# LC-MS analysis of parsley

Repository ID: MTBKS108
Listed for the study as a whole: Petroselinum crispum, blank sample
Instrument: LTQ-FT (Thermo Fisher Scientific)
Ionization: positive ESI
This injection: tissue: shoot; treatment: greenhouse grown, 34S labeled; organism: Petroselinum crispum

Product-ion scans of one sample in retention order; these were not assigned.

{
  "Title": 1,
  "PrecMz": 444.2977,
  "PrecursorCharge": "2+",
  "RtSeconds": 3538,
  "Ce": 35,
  "masses": [578.4306, 534.3199, 490.3445, 473.2540, 429.2778, 427.3644, 426.6911, 425.0686, 402.2056, 385.2029, 381.0267, 366.8253, 358.2592, 341.2509, 314.4025, 190.8222, 177.0011, 147.0198],
  "heights": [11.1, 47.7, 100.0, 13.8, 51.5, 6.5, 13.8, 6.9, 72.4, 16.1, 8.8, 6.5, 20.4, 7.8, 6.4, 8.5, 6.2, 27.0]
}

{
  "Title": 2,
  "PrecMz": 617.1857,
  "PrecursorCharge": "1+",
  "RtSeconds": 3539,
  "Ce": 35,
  "masses": [600.2423, 599.3665, 589.2712, 585.1492, 583.2353, 573.2971, 571.2031, 555.3692, 535.6375, 480.0848, 454.9876, 438.2920, 418.2730, 408.2606, 389.1932, 319.0823, 311.1052, 269.2506],
  "heights": [15.0, 100.0, 8.3, 11.5, 9.7, 43.5, 7.6, 8.8, 23.0, 7.9, 7.9, 5.4, 8.6, 10.3, 5.4, 5.9, 9.6, 7.4]
}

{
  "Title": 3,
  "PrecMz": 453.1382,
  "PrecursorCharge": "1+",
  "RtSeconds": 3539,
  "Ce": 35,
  "masses": [435.3007, 434.3831, 417.3040, 407.4093, 398.9696, 391.1836, 351.1520, 309.1801, 291.1182, 288.8669, 271.1450, 255.2088, 234.9452, 231.2021, 205.1599, 187.0866, 147.0649, 145.0691],
  "heights": [41.8, 15.7, 4.7, 5.7, 5.3, 8.1, 40.0, 18.3, 21.0, 8.6, 16.2, 4.9, 5.8, 8.8, 4.1, 6.1, 100.0, 4.7]
}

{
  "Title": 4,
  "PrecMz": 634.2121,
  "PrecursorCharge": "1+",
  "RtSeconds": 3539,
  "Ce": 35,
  "masses": [617.8394, 617.1918, 615.9932, 605.9023, 599.0856, 591.2884, 530.8676, 512.3687, 502.9894, 468.1625, 453.7866, 450.1329, 434.3201, 424.3098, 406.7454, 347.8815, 341.1644, 255.1116],
  "heights": [17.6, 100.0, 28.9, 8.5, 26.9, 54.3, 13.0, 13.3, 20.0, 13.4, 13.0, 8.5, 7.1, 12.9, 8.7, 8.9, 9.2, 34.3]
}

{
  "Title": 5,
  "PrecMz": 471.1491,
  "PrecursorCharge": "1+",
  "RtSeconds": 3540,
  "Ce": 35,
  "masses": [453.3813, 452.5047, 442.9981, 435.2548, 415.3617, 414.3484, 411.2901, 410.2848, 409.1629, 404.1871, 386.7174, 384.9208, 383.2606, 367.2917, 323.3423, 219.2508, 218.1818, 176.9786],
  "heights": [83.2, 100.0, 15.6, 18.6, 20.6, 20.4, 32.8, 26.2, 22.4, 19.6, 19.2, 18.1, 43.8, 24.1, 20.9, 18.3, 26.9, 41.1]
}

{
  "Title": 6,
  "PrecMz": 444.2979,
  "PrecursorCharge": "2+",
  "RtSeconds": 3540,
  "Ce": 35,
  "masses": [578.3381, 534.2700, 490.3643, 473.2151, 429.1144, 427.2194, 426.3386, 424.8393, 402.1325, 385.2260, 358.2156, 341.2074, 322.9724, 278.9852, 265.0559, 190.9338, 175.0845, 147.0601],
  "heights": [20.2, 50.0, 100.0, 7.7, 43.9, 16.7, 6.6, 6.8, 54.7, 22.2, 19.2, 9.8, 6.2, 8.8, 6.0, 9.6, 6.2, 28.2]
}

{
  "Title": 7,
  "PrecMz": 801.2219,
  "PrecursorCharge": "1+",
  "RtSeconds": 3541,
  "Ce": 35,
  "masses": [301.1122, 286.1335],
  "heights": [100.0, 9.8]
}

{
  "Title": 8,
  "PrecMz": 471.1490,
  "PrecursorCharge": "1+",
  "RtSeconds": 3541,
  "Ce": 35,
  "masses": [453.5200, 452.8827, 439.0268, 429.4469, 425.7654, 412.2689, 411.4760, 385.2232, 383.2423, 367.0824, 352.7196, 348.0703, 341.1373, 332.2100, 327.2621, 294.1545, 255.2506, 252.8885],
  "heights": [42.2, 100.0, 24.5, 22.8, 26.5, 15.4, 20.0, 36.7, 41.3, 17.2, 17.3, 22.6, 30.7, 22.5, 22.2, 16.7, 19.2, 18.9]
}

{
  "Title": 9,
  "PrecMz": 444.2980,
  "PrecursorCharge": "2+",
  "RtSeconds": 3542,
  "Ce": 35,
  "masses": [578.2887, 534.2711, 490.2801, 473.2326, 429.3097, 427.2716, 424.9952, 402.3422, 385.1581, 380.8581, 358.2738, 341.2166, 297.1305, 264.8734, 190.8228, 177.0740, 175.0364, 146.8765],
  "heights": [21.2, 63.1, 100.0, 7.4, 36.3, 19.8, 6.0, 56.1, 16.1, 5.3, 16.6, 10.3, 5.8, 5.3, 8.0, 6.6, 5.2, 19.7]
}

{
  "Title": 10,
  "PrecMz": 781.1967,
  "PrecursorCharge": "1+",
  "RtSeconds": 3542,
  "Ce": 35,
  "masses": [695.0276, 533.2171, 519.0986, 475.0524, 433.1414, 271.0364],
  "heights": [3.9, 7.1, 100.0, 4.6, 7.1, 69.6]
}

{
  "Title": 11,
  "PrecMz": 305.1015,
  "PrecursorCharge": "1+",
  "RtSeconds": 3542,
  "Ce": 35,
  "masses": [202.9494],
  "heights": [100.0]
}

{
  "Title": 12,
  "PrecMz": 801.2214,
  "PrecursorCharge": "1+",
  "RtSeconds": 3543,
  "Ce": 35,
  "masses": [301.0776, 286.0201],
  "heights": [100.0, 9.0]
}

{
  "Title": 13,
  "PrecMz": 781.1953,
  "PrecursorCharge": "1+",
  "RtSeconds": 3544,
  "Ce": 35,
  "masses": [763.0737, 695.0636, 533.0928, 519.0830, 475.1762, 433.0264, 271.0450],
  "heights": [2.0, 5.1, 5.8, 100.0, 3.4, 8.1, 71.4]
}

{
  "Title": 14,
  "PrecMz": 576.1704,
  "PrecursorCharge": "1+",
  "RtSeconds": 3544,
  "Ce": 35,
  "masses": [559.2106, 558.3286, 557.4416, 541.0543, 530.0031, 439.1503, 438.0145, 414.1523, 394.9811, 327.2092, 309.8024],
  "heights": [2.9, 16.8, 11.0, 4.2, 3.6, 6.5, 6.2, 2.8, 100.0, 2.0, 2.4]
}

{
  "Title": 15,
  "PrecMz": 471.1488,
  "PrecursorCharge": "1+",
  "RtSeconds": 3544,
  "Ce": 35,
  "masses": [453.3366, 452.2127, 430.0819, 427.3456, 422.1776, 418.4485, 413.3719, 406.9533, 405.1775, 385.1070, 369.7010, 358.1166, 355.1953, 309.3083, 299.2614, 272.1297, 253.2064, 187.0769],
  "heights": [100.0, 37.3, 23.3, 16.4, 18.4, 11.7, 24.7, 12.9, 19.0, 24.8, 18.2, 14.0, 30.9, 14.5, 14.7, 12.2, 13.6, 11.9]
}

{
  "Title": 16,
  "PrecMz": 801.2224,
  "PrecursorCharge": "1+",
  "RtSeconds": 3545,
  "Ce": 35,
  "masses": [301.1004, 286.0924, 258.1145],
  "heights": [100.0, 8.6, 2.0]
}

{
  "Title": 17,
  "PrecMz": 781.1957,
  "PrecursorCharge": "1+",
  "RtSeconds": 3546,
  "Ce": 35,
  "masses": [695.0048, 533.1526, 519.1614, 475.0727, 433.1635, 313.1825, 271.0705, 245.1332],
  "heights": [3.3, 5.9, 100.0, 2.6, 6.8, 2.7, 69.8, 2.6]
}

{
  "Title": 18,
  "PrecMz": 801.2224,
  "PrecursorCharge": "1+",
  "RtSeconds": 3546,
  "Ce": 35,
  "masses": [302.1965, 301.1019, 287.1433, 286.0649, 258.1960],
  "heights": [38.1, 100.0, 3.6, 9.0, 2.3]
}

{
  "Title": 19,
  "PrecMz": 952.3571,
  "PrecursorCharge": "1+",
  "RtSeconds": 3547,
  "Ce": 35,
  "masses": [920.2917, 854.1655, 801.1487, 789.4565, 735.6112, 728.6147, 704.2693, 634.1282, 633.2324, 611.8561, 583.0649, 519.7712],
  "heights": [26.5, 55.2, 23.9, 36.4, 34.5, 31.8, 100.0, 71.4, 29.3, 37.2, 47.5, 21.3]
}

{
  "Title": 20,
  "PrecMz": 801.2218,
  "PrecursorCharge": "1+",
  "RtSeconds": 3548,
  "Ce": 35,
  "masses": [302.1156, 301.0629, 287.1031, 286.0695, 258.0296],
  "heights": [50.8, 100.0, 4.6, 8.7, 2.5]
}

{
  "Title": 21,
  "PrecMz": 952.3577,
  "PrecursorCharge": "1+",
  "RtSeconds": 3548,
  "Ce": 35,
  "masses": [934.7431, 923.2696, 922.0173, 859.0882, 832.8814, 801.3571, 773.5719, 712.1462, 645.6055, 520.2922, 429.3463, 314.1672],
  "heights": [21.9, 52.1, 36.5, 15.6, 19.8, 100.0, 48.6, 27.6, 20.2, 63.9, 16.8, 33.6]
}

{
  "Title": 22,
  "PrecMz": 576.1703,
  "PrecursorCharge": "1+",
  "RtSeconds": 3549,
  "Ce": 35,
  "masses": [559.2793, 558.4490, 557.3019, 540.6347, 530.8146, 476.6539, 439.2945, 438.1868, 418.5106, 406.4781, 404.7643, 395.0196, 393.4590, 326.3274],
  "heights": [2.1, 13.4, 12.1, 4.1, 2.7, 2.2, 3.4, 14.8, 3.2, 2.9, 3.2, 100.0, 2.1, 2.2]
}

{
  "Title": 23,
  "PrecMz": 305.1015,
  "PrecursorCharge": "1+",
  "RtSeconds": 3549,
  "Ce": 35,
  "masses": [202.9673],
  "heights": [100.0]
}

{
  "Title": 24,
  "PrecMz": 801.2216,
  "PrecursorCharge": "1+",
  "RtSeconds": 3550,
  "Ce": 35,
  "masses": [302.0704, 301.0493, 287.1147, 286.0336, 258.1258],
  "heights": [40.9, 100.0, 3.7, 10.5, 2.5]
}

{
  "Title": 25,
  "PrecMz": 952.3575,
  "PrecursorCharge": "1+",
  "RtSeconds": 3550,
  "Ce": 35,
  "masses": [934.2300, 912.1436, 909.4620, 908.7587, 905.9520, 858.0859, 853.9227, 801.3487, 790.4706, 771.9057, 705.4031, 702.8834, 437.1299],
  "heights": [39.3, 100.0, 14.6, 72.8, 20.5, 45.4, 23.4, 17.6, 56.6, 16.1, 24.5, 28.8, 43.6]
}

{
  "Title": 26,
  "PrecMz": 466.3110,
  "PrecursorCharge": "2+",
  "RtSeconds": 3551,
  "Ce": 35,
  "masses": [622.4354, 578.2726, 574.3514, 534.2744, 530.3941, 517.2446, 490.3995, 473.1812, 448.1504, 446.2387, 429.2595, 402.4075, 401.7390, 385.2058, 358.3567, 296.9878, 190.9709, 147.0491],
  "heights": [20.7, 48.7, 7.2, 95.7, 6.6, 6.4, 100.0, 15.7, 13.4, 88.2, 13.0, 19.9, 9.0, 11.1, 15.8, 6.1, 6.3, 19.0]
}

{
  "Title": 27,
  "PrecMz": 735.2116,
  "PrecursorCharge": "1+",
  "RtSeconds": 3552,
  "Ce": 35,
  "masses": [519.0201, 487.1765, 271.0567],
  "heights": [34.9, 6.5, 100.0]
}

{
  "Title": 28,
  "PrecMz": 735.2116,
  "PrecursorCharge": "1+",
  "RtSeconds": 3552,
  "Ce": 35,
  "masses": [520.0570, 519.0090, 488.1732, 487.1332, 313.1472, 272.0836, 271.0323],
  "heights": [30.7, 32.3, 5.1, 5.1, 2.1, 42.1, 100.0]
}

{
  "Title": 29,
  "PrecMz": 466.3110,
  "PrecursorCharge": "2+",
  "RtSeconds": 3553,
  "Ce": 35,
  "masses": [622.2079, 578.3730, 561.3155, 535.2490, 534.2484, 517.0682, 491.5566, 490.2560, 473.2876, 448.3525, 446.1871, 429.2792, 402.3130, 385.1237, 358.2562, 341.2197, 297.0748, 147.0426],
  "heights": [23.8, 73.2, 8.8, 5.9, 100.0, 10.0, 5.3, 71.8, 9.3, 15.1, 83.3, 13.0, 38.6, 6.1, 21.0, 9.9, 5.3, 18.4]
}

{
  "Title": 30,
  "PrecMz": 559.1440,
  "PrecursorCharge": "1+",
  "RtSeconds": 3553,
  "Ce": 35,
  "masses": [549.3934, 543.7084, 542.2385, 541.2863, 531.1241, 523.1858, 496.3888, 486.1368, 478.2590, 450.5499, 426.3898, 424.4393, 413.4460, 396.7035, 395.3381, 364.6892, 311.1169, 290.2771],
  "heights": [27.1, 27.7, 21.2, 100.0, 19.6, 17.5, 29.0, 18.6, 24.5, 18.0, 18.2, 17.4, 16.9, 25.8, 26.4, 18.0, 74.4, 18.8]
}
